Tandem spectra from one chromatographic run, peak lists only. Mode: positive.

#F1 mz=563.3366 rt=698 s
       MZ   rel_int
===================
  264.270       999
  282.280       110
  292.303       129
  543.478       108
  548.538       379
  549.538       120
  560.480       162
  561.415       118
  561.483       313
  563.334       948

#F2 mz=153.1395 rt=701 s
       MZ   rel_int
===================
  110.074       257
  124.088       128
  153.142       999

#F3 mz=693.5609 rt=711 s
       MZ   rel_int
===================
  358.242        44
  534.531        61
  552.540       302
  553.540       131
  554.537        56
  690.500        77
  690.533        94
  691.448        74
  691.526       115
  693.564       999

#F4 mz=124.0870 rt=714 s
       MZ   rel_int
===================
  123.054        24
  123.092       137
  124.014        17
  124.038       309
  124.087       999
  124.156         9

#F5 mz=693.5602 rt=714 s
       MZ   rel_int
===================
  137.111        68
  184.072       204
  326.314        70
  534.530        90
  552.535       890
  553.539       404
  554.547       101
  690.513        98
  691.517       173
  693.564       999

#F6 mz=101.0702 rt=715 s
       MZ   rel_int
===================
   88.999        93
   97.013       126
   98.006       331
  101.072       999

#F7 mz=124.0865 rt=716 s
       MZ   rel_int
===================
   78.034        28
  107.054        21
  116.973        38
  124.085       999

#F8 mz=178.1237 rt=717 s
       MZ   rel_int
===================
  109.071        83
  119.047       100
  122.083        90
  153.933       110
  163.075       107
  178.126       999

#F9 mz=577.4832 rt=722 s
       MZ   rel_int
===================
  175.151       270
  264.270       296
  279.237       429
  391.359       403
  463.379       326
  559.478       304
  561.472       287
  574.454       407
  575.470       999
  577.477       626

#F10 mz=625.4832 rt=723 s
       MZ   rel_int
===================
  301.216        58
  314.289        68
  328.241        60
  345.237        67
  346.253        83
  622.440        85
  622.539        58
  623.464       488
  623.619        63
  625.477       999

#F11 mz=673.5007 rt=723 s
       MZ   rel_int
===================
  264.270       149
  282.280       135
  331.262       109
  343.261       109
  357.283       128
  373.285       102
  670.514       345
  670.628       403
  671.515       927
  673.500       999

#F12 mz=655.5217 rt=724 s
       MZ   rel_int
===================
  137.133       186
  151.155       196
  279.232       376
  525.473       191
  559.435       376
  617.543       216
  652.421       301
  652.491       547
  653.486       999
  653.541       412

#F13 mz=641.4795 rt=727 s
       MZ   rel_int
===================
  264.273       306
  282.286       154
  318.305       112
  340.355       105
  620.597       108
  622.616       184
  638.520       120
  639.467       224
  639.529       370
  641.472       999

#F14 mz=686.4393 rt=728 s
       MZ   rel_int
===================
  170.109        33
  184.075        56
  233.173        34
  331.263       119
  359.025        34
  682.541        40
  683.497       178
  684.473        53
  684.539       155
  686.442       999

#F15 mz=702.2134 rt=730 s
       MZ   rel_int
===================
  184.075       354
  223.064       763
  225.045       528
  299.063       714
  355.069       999
  356.073       368
  359.028       395
  371.103       950
  445.118       415
  699.509       378

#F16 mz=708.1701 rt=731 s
       MZ   rel_int
===================
  223.064       184
  373.099       156
  607.406       117
  704.508       110
  705.483       153
  705.588       140
  706.149       344
  706.475       391
  706.526       306
  708.166       999

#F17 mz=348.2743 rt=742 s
       MZ   rel_int
===================
  106.064       999
  122.087        79
  125.024        77
  265.070        74
  310.205        93
  326.213       156
  327.204       159
  331.259        74
  346.335       107
  348.276       123

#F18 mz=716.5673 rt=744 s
       MZ   rel_int
===================
  184.073       517
  252.270       293
  264.270       999
  265.271       175
  518.496       272
  536.505       293
  537.508       191
  698.560       468
  699.563       309
  714.541       124

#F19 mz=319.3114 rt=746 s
       MZ   rel_int
===================
   94.038        65
  121.075        50
  124.097        52
  147.073        48
  172.094        73
  176.132        73
  249.080        71
  303.245        75
  303.284        73
  319.315       999

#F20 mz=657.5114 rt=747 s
       MZ   rel_int
===================
  134.023        37
  174.060        43
  347.348        37
  445.359        36
  517.381        38
  654.509        88
  654.549        61
  655.377        37
  655.524       642
  657.515       999

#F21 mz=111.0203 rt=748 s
       MZ   rel_int
===================
   83.059        90
   89.000       138
   91.991       189
   97.008       999
   97.997        98
  100.012       114
  106.016       393
  107.014       138
  109.018       429
  111.018       110

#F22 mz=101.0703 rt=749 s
       MZ   rel_int
===================
   98.008        89
  101.071       999

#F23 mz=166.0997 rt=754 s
       MZ   rel_int
===================
  108.083        67
  120.083       129
  124.087       999
  125.093        90
  126.077        98
  147.091        86
  148.076        51
  150.069       172
  166.100       713

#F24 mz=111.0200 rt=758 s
       MZ   rel_int
===================
   83.993       127
   88.003       999
   97.009       298
   97.998       131
  100.015       104
  106.014       307
  107.011       154
  109.004        68

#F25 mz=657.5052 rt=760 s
       MZ   rel_int
===================
  134.027        24
  174.058        44
  255.165        27
  275.170        32
  349.233        33
  636.508        26
  654.509        55
  655.413        47
  655.522       418
  657.511       999

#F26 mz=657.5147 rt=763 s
       MZ   rel_int
===================
  171.119        30
  174.065        36
  275.158        34
  567.454        34
  585.482        31
  615.246        35
  654.514       149
  654.660        39
  655.529       527
  657.512       999

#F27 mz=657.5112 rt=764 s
       MZ   rel_int
===================
  121.105        40
  133.103        46
  174.059        49
  233.179        39
  235.133        50
  654.454        53
  654.508       111
  654.669        48
  655.532       511
  657.517       999

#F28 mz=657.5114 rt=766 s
       MZ   rel_int
===================
  135.084        44
  235.135        46
  353.290        67
  408.691        43
  654.450        44
  654.512       161
  655.391        49
  655.433        59
  655.524       792
  657.508       999

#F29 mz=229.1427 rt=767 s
       MZ   rel_int
===================
  125.043        49
  145.957       218
  163.969        77
  211.132        73
  214.100        85
  229.143       999

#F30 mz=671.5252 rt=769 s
       MZ   rel_int
===================
  166.135        46
  264.276        56
  347.254        68
  364.264        48
  507.697        43
  668.518        65
  669.431       120
  669.509       330
  669.623        46
  671.525       999

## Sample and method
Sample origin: Mus musculus
Acquired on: maXis
Material: feces
Genotype: Iga knockout
Antibiotics: none
Treatment: high-fat diet
Strain: C57Bl/6
Extract: ethanol-water (9:1)
Method: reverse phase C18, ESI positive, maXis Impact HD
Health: obese no IgA
Time: 11 months
Study: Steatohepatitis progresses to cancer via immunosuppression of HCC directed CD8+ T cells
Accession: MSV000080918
